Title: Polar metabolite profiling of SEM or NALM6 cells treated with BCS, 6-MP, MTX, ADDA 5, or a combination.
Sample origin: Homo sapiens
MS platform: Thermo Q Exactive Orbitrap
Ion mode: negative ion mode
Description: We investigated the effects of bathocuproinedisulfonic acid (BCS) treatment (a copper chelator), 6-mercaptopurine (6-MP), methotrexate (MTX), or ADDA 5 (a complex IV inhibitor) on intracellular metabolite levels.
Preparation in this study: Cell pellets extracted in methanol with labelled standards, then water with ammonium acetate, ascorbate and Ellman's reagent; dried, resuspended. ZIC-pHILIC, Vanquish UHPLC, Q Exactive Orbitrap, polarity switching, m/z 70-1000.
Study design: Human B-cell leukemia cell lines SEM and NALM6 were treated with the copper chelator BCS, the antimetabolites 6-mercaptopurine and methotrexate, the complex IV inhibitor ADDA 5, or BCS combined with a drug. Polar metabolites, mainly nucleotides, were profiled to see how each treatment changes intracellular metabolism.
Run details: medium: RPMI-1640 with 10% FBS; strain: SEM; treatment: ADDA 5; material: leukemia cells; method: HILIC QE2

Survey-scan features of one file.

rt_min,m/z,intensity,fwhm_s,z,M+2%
11.06,75.009,5.5e6,15,-,-
11.06,365.084,2.5e6,15,-,-
11.09,207.015,5.4e7,18,1,2
11.09,394.965,5.2e7,3,1,8
11.09,136.034,1.4e7,10,-,-
11.09,257.981,1.3e7,3,1,16
11.09,306.985,1.2e7,3,1,9
11.09,426.021,2.4e6,15,-,-
11.11,135.031,3.1e8,19,1,1
11.11,423.023,8.6e7,23,1,4
11.11,422.027,2.1e7,23,-,-
11.11,505.988,1.8e7,14,1,3
11.11,565.049,4.7e6,13,1,4
11.11,735.981,3.0e6,15,1,19
11.13,263.475,5.3e6,15,2,-
11.13,456.993,2.5e6,19,-,-
11.14,527.957,6.4e6,16,1,16
11.31,75.009,4.4e6,18,1,-
11.33,105.020,6.2e6,24,-,-
11.53,422.038,3.0e6,21,-,-
11.55,128.000,2.4e6,36,1,-
11.58,119.000,1.1e7,15,1,1
11.58,335.006,4.8e6,11,1,3
11.70,94.981,2.9e6,102,-,-
11.75,425.038,7.8e6,10,1,-
11.78,88.988,6.2e6,4,-,-
11.80,427.054,1.0e7,10,1,4
11.80,426.057,2.7e6,10,-,-
11.80,165.041,7.0e7,15,1,1
11.80,209.031,2.6e7,15,1,2
11.80,147.031,3.1e6,19,1,-
11.80,362.084,2.8e6,14,1,-
11.80,100.988,2.1e6,15,1,-
11.88,307.011,1.0e7,12,1,3
11.88,306.015,2.5e6,12,-,-
11.90,88.988,6.1e7,7,1,1
11.95,220.940,1.1e7,13,1,4
11.95,148.956,6.5e6,15,1,3
11.97,298.917,5.1e6,12,-,-
11.98,88.988,5.9e7,9,-,-
12.10,205.000,6.3e6,14,1,2
12.10,96.960,2.8e6,5,-,-
12.13,88.988,1.5e7,6,-,-
12.20,482.961,3.9e6,15,1,4
12.30,154.016,1.0e7,15,1,1
12.38,191.021,4.4e6,21,1,2
12.40,207.015,3.2e6,17,1,2
12.63,394.965,3.9e7,3,1,7
12.63,257.981,1.2e7,3,1,15
12.63,306.985,7.6e6,3,1,9
12.63,425.038,2.3e6,3,-,-
12.73,197.987,2.4e8,17,1,5
12.73,153.998,8.5e7,18,1,4
12.73,124.000,1.2e7,18,1,4
12.76,152.990,4.3e6,18,1,11
12.76,122.992,3.0e6,18,-,-
12.76,108.005,2.2e6,11,1,7
12.78,106.997,7.3e6,17,1,-
12.83,213.982,4.1e6,18,1,5
12.96,94.981,2.5e6,57,-,-
13.16,116.984,1.8e7,27,-,-
13.26,361.041,3.8e6,16,1,3
13.41,189.005,8.6e6,14,1,1
13.52,347.026,4.9e6,16,1,3
13.70,198.005,4.2e6,75,1,-
13.70,127.005,3.2e6,8,-,-
13.77,127.005,3.6e6,12,1,-
13.95,302.052,6.6e6,12,1,2
13.97,320.063,8.4e6,12,1,3
14.15,289.020,5.2e6,15,1,2
14.39,94.981,2.3e6,8,-,-
14.69,173.105,2.8e6,23,1,-
14.79,94.981,2.3e6,24,-,-
14.92,94.981,2.2e6,8,-,-
15.05,94.981,2.2e6,8,-,-
15.13,94.981,2.1e6,5,-,-
15.23,94.981,2.1e6,6,-,-
15.85,410.960,1.3e7,20,1,8
15.85,94.981,2.2e6,17,-,-
18.46,94.981,2.1e6,20,-,-
18.58,100.986,5.1e6,12,-,-
18.58,94.981,2.2e6,32,-,-
18.70,140.979,2.4e6,16,-,-
18.70,652.791,2.3e6,23,1,-
18.73,738.759,3.1e6,23,1,-
18.73,771.747,2.6e6,25,1,-
18.75,632.795,3.6e6,23,1,-
18.75,314.900,2.9e6,23,-,-
18.75,335.900,2.6e6,27,-,-
18.75,122.969,4.3e7,39,-,-
18.75,367.882,2.0e7,25,-,-
18.75,612.799,1.7e7,25,-,-
18.75,824.728,1.2e7,23,1,5
18.75,930.693,5.7e6,23,-,-
18.75,559.815,4.1e6,23,-,-
18.75,401.871,3.8e6,26,-,-
18.75,312.914,2.1e6,29,-,-
18.77,685.778,3.4e6,22,1,-
18.78,162.961,1.2e8,35,-,-
18.78,294.904,5.9e7,29,1,2
18.78,268.924,4.0e7,29,-,-
18.78,188.940,3.9e7,33,1,1
18.78,506.832,2.0e7,25,-,-
18.78,546.824,1.1e7,25,-,-
18.78,166.958,6.1e6,38,-,-
18.78,579.811,2.5e6,23,1,-
18.78,791.743,2.4e6,25,-,-
18.79,228.932,1.1e8,30,1,1
18.79,400.868,7.6e7,26,-,-
18.79,334.896,6.9e7,29,-,-
18.79,347.886,2.4e7,24,-,-
18.79,665.780,3.6e6,22,1,-
18.80,440.861,3.1e7,26,1,3
18.80,718.763,6.1e6,25,-,-
18.80,202.953,3.6e6,29,-,-
18.80,145.985,3.4e6,38,-,-
18.80,204.971,3.2e6,30,-,-
18.80,270.942,2.6e6,23,-,-
18.85,100.986,6.0e6,25,-,-
18.85,140.979,2.4e6,25,-,-
19.33,244.906,2.7e6,13,1,7
19.36,204.914,3.4e6,18,1,8
19.39,138.943,2.7e6,29,-,-
19.52,220.888,4.8e6,24,-,-
19.61,236.862,3.8e6,22,-,-
19.62,116.961,5.3e6,32,-,-
